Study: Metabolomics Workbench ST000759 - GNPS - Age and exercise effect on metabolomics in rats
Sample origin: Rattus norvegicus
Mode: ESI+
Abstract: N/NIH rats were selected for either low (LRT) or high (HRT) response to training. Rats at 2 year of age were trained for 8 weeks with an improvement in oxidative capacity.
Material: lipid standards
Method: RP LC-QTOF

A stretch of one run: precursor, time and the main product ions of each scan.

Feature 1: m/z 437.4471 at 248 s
mz_values = np.array([88.1131, 149.0235, 150.0269, 167.0338, 256.9632, 279.1595, 280.1634, 391.2827, 392.2868, 437.4441])
intensity_values = np.array([24, 69, 28, 12, 8, 7, 8, 9, 100, 20])

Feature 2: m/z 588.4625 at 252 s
mz_values = np.array([135.0630, 201.1108, 313.2376, 326.9701, 413.2703, 465.0499, 477.0516, 481.0829, 493.0813, 571.4186])
intensity_values = np.array([6, 14, 100, 5, 5, 11, 9, 11, 7, 32])

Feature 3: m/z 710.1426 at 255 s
mz_values = np.array([135.0616, 197.0786, 462.9972, 525.0084, 537.0187, 599.0314, 615.0574, 675.1008, 693.1142, 710.1359])
intensity_values = np.array([41, 27, 23, 18, 93, 80, 42, 43, 21, 100])

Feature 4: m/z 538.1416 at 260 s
mz_values = np.array([207.0325, 223.0634, 281.0512, 297.0836, 299.0621, 503.1086, 521.1179, 538.1448])
intensity_values = np.array([58, 100, 95, 11, 17, 9, 42, 43])

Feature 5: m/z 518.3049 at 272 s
mz_values = np.array([100.1122, 180.9788, 333.0175, 360.3251, 433.0100, 457.9468, 458.2905, 474.2368])
intensity_values = np.array([8, 13, 5, 100, 8, 14, 69, 11])

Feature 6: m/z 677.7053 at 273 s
mz_values = np.array([303.3134, 304.3109, 321.3103, 322.3281, 323.3214, 338.3406, 339.3444, 340.3533, 579.5283])
intensity_values = np.array([5, 6, 7, 5, 7, 60, 100, 43, 11])

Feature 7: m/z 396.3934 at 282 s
mz_values = np.array([59.0634, 88.1138, 284.1678, 338.3427, 351.3462, 379.3098, 396.3954])
intensity_values = np.array([100, 10, 6, 5, 8, 7, 80])

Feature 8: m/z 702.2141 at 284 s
mz_values = np.array([223.0635, 266.9989, 281.0513, 341.0181, 355.0701, 371.1015, 429.0890, 445.1195, 667.1750, 702.2120])
intensity_values = np.array([20, 17, 27, 40, 85, 76, 60, 56, 19, 100])

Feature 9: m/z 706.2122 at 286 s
mz_values = np.array([343.0150, 357.0679, 359.0664, 373.0990, 431.0877, 433.0851, 447.1164, 449.1162, 671.1702, 706.2070])
intensity_values = np.array([10, 21, 11, 20, 13, 12, 13, 11, 11, 100])

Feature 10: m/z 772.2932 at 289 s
mz_values = np.array([88.1135, 184.0695, 413.2744, 579.1010, 668.1464, 710.1998, 710.2509, 712.0968, 737.2144, 772.2867])
intensity_values = np.array([29, 3, 7, 3, 6, 5, 4, 3, 10, 100])

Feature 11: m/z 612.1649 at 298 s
mz_values = np.array([207.0320, 223.0643, 266.9992, 281.0512, 297.0805, 355.0704, 371.1048, 373.0830, 595.1331, 612.1630])
intensity_values = np.array([13, 25, 19, 96, 34, 100, 30, 17, 26, 90])

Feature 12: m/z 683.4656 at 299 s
mz_values = np.array([59.0620, 293.2084, 356.0690, 545.2906, 558.8864, 563.2945, 623.2441, 623.3085, 648.2430, 683.4648])
intensity_values = np.array([5, 4, 2, 3, 2, 4, 2, 12, 2, 100])

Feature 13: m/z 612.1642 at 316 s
mz_values = np.array([207.0323, 223.0636, 266.9986, 281.0510, 297.0821, 299.0622, 355.0693, 373.0794, 595.1355, 612.1618])
intensity_values = np.array([13, 21, 6, 100, 55, 8, 72, 6, 22, 60])

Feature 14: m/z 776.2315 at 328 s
mz_values = np.array([266.9993, 281.0515, 341.0183, 355.0706, 371.1018, 429.0895, 445.1202, 503.1071, 741.1939, 776.2318])
intensity_values = np.array([9, 22, 20, 47, 47, 25, 27, 19, 19, 100])

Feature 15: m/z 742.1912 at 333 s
mz_values = np.array([281.0543, 281.0626, 326.9733, 341.0082, 430.0680, 503.0966, 504.1024, 707.2537, 707.4940, 707.5222])
intensity_values = np.array([45, 22, 18, 51, 17, 28, 100, 20, 20, 55])

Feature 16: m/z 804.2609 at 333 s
mz_values = np.array([413.2666, 414.2721, 700.1045, 744.4898, 804.2650])
intensity_values = np.array([21, 20, 1, 1, 100])

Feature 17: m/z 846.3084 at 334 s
mz_values = np.array([88.1142, 197.0754, 266.0099, 429.0939, 522.9523, 721.0982, 784.1092, 784.1526, 811.2267, 846.3112])
intensity_values = np.array([52, 3, 17, 2, 16, 11, 11, 11, 15, 100])

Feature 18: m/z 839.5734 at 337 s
mz_values = np.array([579.5343, 822.5483, 839.5751])
intensity_values = np.array([100, 11, 17])

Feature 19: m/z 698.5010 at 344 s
mz_values = np.array([105.0723, 413.3180, 413.3340, 533.3843, 547.4033, 625.3828, 653.4373, 681.4489, 681.4844, 698.5014])
intensity_values = np.array([2, 3, 5, 4, 8, 3, 22, 7, 2, 100])

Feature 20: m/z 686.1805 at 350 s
mz_values = np.array([223.0639, 267.0009, 281.0516, 341.0169, 355.0699, 371.1037, 429.0919, 445.1193, 579.1041, 686.1862])
intensity_values = np.array([6, 9, 17, 10, 52, 39, 8, 8, 12, 100])

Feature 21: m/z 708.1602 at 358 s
mz_values = np.array([135.0618, 197.0786, 384.9526, 400.9821, 446.9740, 462.9984, 525.0103, 613.0876, 708.1632])
intensity_values = np.array([12, 11, 5, 25, 8, 74, 7, 100, 89])

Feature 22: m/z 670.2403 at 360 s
mz_values = np.array([221.0838, 266.9991, 281.0492, 355.0696, 371.1009, 445.1210, 577.1340, 593.1592, 653.4389, 670.2429])
intensity_values = np.array([11, 12, 18, 100, 35, 13, 10, 36, 14, 69])

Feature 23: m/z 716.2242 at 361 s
mz_values = np.array([237.0796, 297.0811, 341.0198, 355.0679, 371.1012, 429.0882, 445.1159, 651.1461, 681.1873, 716.2267])
intensity_values = np.array([7, 4, 14, 21, 8, 26, 14, 6, 5, 100])

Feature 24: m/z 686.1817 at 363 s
mz_values = np.array([207.0321, 223.0638, 266.9989, 281.0513, 297.0820, 355.0702, 371.1013, 373.0798, 429.0879, 686.1813])
intensity_values = np.array([5, 10, 15, 22, 8, 100, 83, 4, 9, 91])

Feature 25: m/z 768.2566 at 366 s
mz_values = np.array([88.1131, 579.5332, 751.5476, 768.2559])
intensity_values = np.array([6, 100, 9, 16])

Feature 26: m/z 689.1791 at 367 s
mz_values = np.array([282.0496, 283.0481, 355.0693, 356.0691, 357.0681, 358.0651, 372.0998, 373.0999, 374.1000, 689.1791])
intensity_values = np.array([11, 9, 9, 17, 19, 16, 10, 12, 10, 100])

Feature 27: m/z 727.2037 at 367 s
mz_values = np.array([59.0633, 119.0852, 119.0937, 120.0931, 337.1079, 681.4796, 682.4648, 682.4824, 727.2070])
intensity_values = np.array([14, 2, 1, 1, 1, 3, 9, 5, 100])

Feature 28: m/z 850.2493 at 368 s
mz_values = np.array([266.9986, 281.0509, 341.0178, 355.0696, 371.1008, 429.0880, 445.1194, 503.1065, 815.2114, 850.2481])
intensity_values = np.array([8, 16, 18, 61, 46, 25, 29, 9, 24, 100])

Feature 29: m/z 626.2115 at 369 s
mz_values = np.array([223.0640, 267.0079, 281.0503, 341.0143, 355.0679, 371.0979, 429.0830, 445.1063, 445.1425, 626.2079])
intensity_values = np.array([40, 25, 26, 31, 100, 78, 12, 14, 11, 62])

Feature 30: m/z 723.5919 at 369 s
mz_values = np.array([186.0738, 510.5322, 516.5135, 540.5312, 664.5229, 721.3116, 723.5972])
intensity_values = np.array([2, 2, 1, 15, 29, 1, 100])

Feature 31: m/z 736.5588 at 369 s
mz_values = np.array([294.2758, 432.2146, 469.8012, 516.5081, 534.5242, 670.4628, 696.4584, 707.0197, 707.5258, 736.5635])
intensity_values = np.array([3, 1, 4, 7, 8, 1, 5, 11, 2, 100])

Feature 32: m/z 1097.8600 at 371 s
mz_values = np.array([556.5092, 680.5018, 739.5709, 1097.8638])
intensity_values = np.array([6, 16, 100, 71])

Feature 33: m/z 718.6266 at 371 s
mz_values = np.array([124.9998, 184.0733, 185.0768, 700.5827])
intensity_values = np.array([4, 100, 33, 7])

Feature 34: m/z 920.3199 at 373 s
mz_values = np.array([88.1135, 579.5330, 596.9827, 596.9937, 735.0813, 747.0516, 860.4854, 885.2531, 885.2720, 920.3290])
intensity_values = np.array([26, 15, 12, 16, 10, 8, 33, 14, 14, 100])

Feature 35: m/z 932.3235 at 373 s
mz_values = np.array([100.1139, 555.1036, 597.0109, 608.9829, 671.0156, 747.0516, 759.0458, 759.0740, 872.4871, 932.3295])
intensity_values = np.array([7, 3, 3, 6, 7, 5, 9, 13, 7, 100])

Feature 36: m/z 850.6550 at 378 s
mz_values = np.array([355.0691, 579.5357, 789.4924, 790.4979, 850.6525])
intensity_values = np.array([5, 8, 9, 100, 40])

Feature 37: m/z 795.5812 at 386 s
mz_values = np.array([579.5338, 778.5580, 795.5807])
intensity_values = np.array([100, 16, 13])

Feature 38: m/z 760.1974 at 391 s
mz_values = np.array([223.0624, 267.0040, 281.0536, 341.0171, 355.0692, 371.1003, 429.0928, 445.1159, 579.5233, 760.2012])
intensity_values = np.array([4, 5, 12, 11, 42, 34, 15, 11, 3, 100])

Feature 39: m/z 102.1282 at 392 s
mz_values = np.array([58.0689, 60.0479, 60.0845, 102.1295])
intensity_values = np.array([2, 38, 36, 100])

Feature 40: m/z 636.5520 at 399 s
mz_values = np.array([59.0672, 88.1145, 246.1148, 301.2767, 489.2410, 627.9877, 636.5593])
intensity_values = np.array([6, 37, 8, 4, 6, 13, 100])

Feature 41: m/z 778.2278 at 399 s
mz_values = np.array([223.0627, 266.9999, 281.0483, 341.0198, 355.0714, 371.1045, 429.0884, 445.1200, 519.1395, 778.2306])
intensity_values = np.array([5, 5, 13, 10, 37, 36, 15, 29, 5, 100])

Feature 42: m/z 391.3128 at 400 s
mz_values = np.array([149.0234, 167.0343, 279.1593])
intensity_values = np.array([100, 12, 7])

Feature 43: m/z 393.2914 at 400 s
mz_values = np.array([71.0878, 149.0238, 150.0261, 151.0283, 167.0313, 168.0394, 169.0355, 280.1603, 281.1603, 393.2909])
intensity_values = np.array([6, 87, 100, 51, 13, 18, 14, 15, 12, 99])

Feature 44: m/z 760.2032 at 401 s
mz_values = np.array([207.0316, 223.0625, 266.9980, 281.0512, 341.0169, 355.0692, 371.1001, 429.0875, 445.1197, 760.1985])
intensity_values = np.array([3, 5, 7, 9, 10, 43, 43, 15, 15, 100])

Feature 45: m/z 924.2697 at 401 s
mz_values = np.array([266.9987, 281.0509, 341.0179, 355.0699, 371.1012, 429.0881, 445.1197, 519.1375, 889.2299, 924.2676])
intensity_values = np.array([5, 9, 13, 36, 34, 30, 21, 5, 19, 100])

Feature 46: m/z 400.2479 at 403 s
mz_values = np.array([88.1136, 338.9608, 339.9748, 400.2481])
intensity_values = np.array([100, 4, 5, 59])

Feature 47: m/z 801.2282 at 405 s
mz_values = np.array([59.0639, 194.9976, 531.1801, 801.2277])
intensity_values = np.array([11, 2, 2, 100])

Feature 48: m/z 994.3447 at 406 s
mz_values = np.array([88.1129, 671.0207, 821.0721, 824.5655, 909.4152, 909.5216, 916.4304, 934.4593, 959.2577, 994.3564])
intensity_values = np.array([20, 4, 8, 5, 4, 9, 3, 6, 7, 100])

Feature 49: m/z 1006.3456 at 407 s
mz_values = np.array([83.0898, 100.1128, 555.1032, 629.1381, 744.9985, 833.1006, 946.3901, 946.4401, 988.3148, 1006.3411])
intensity_values = np.array([1, 8, 1, 1, 1, 3, 2, 2, 1, 100])

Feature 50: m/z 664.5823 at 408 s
mz_values = np.array([88.1068, 102.1280, 377.2492, 496.2613, 576.4097, 577.3528, 629.5255, 629.5543, 647.4227, 664.5774])
intensity_values = np.array([3, 19, 5, 3, 4, 4, 10, 9, 16, 100])

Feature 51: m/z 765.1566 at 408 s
mz_values = np.array([356.0723, 357.0680, 358.0654, 373.0987, 374.1008, 375.0989, 579.5347, 580.5371, 765.1621])
intensity_values = np.array([2, 3, 4, 5, 3, 3, 25, 52, 100])

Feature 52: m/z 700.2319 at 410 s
mz_values = np.array([267.0003, 281.0511, 341.0175, 355.0688, 371.1008, 429.0935, 445.1196, 580.5385, 602.5164, 700.2357])
intensity_values = np.array([12, 16, 14, 46, 49, 11, 26, 29, 39, 100])

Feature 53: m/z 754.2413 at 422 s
mz_values = np.array([147.0638, 221.0859, 281.0558, 355.0672, 400.9867, 558.5497, 574.5116, 577.1263, 579.5310, 754.2433])
intensity_values = np.array([4, 4, 6, 38, 3, 3, 10, 6, 6, 100])

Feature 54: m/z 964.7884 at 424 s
mz_values = np.array([413.2663, 574.5167, 964.7921])
intensity_values = np.array([18, 100, 48])

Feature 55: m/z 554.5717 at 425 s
mz_values = np.array([253.2725, 264.2691, 265.2722, 266.2761, 283.2823, 518.5195, 536.5315])
intensity_values = np.array([4, 26, 44, 24, 6, 12, 100])

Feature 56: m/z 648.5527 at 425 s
mz_values = np.array([88.1160, 88.1219, 97.0802, 334.2350, 630.5873, 631.3655, 648.5476])
intensity_values = np.array([13, 2, 20, 5, 7, 3, 100])

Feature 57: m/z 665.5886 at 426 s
mz_values = np.array([114.0651, 264.2709, 349.2190, 534.5176, 557.4420, 587.4426, 617.4415, 647.4595, 647.4789, 665.5943])
intensity_values = np.array([50, 25, 29, 67, 15, 27, 23, 16, 21, 100])

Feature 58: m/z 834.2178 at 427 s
mz_values = np.array([223.0649, 281.0482, 341.0173, 355.0678, 371.0996, 415.0329, 429.0849, 429.1071, 445.1205, 834.2203])
intensity_values = np.array([4, 7, 7, 25, 33, 4, 11, 3, 15, 100])

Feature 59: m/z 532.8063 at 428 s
mz_values = np.array([143.0184, 329.2109, 515.3470, 515.4061])
intensity_values = np.array([26, 50, 40, 100])

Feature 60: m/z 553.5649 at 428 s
mz_values = np.array([252.2681, 253.2712, 264.2684, 265.2717, 282.2787, 283.2824, 505.5159, 517.5164, 535.5256])
intensity_values = np.array([6, 6, 54, 57, 8, 9, 5, 16, 100])
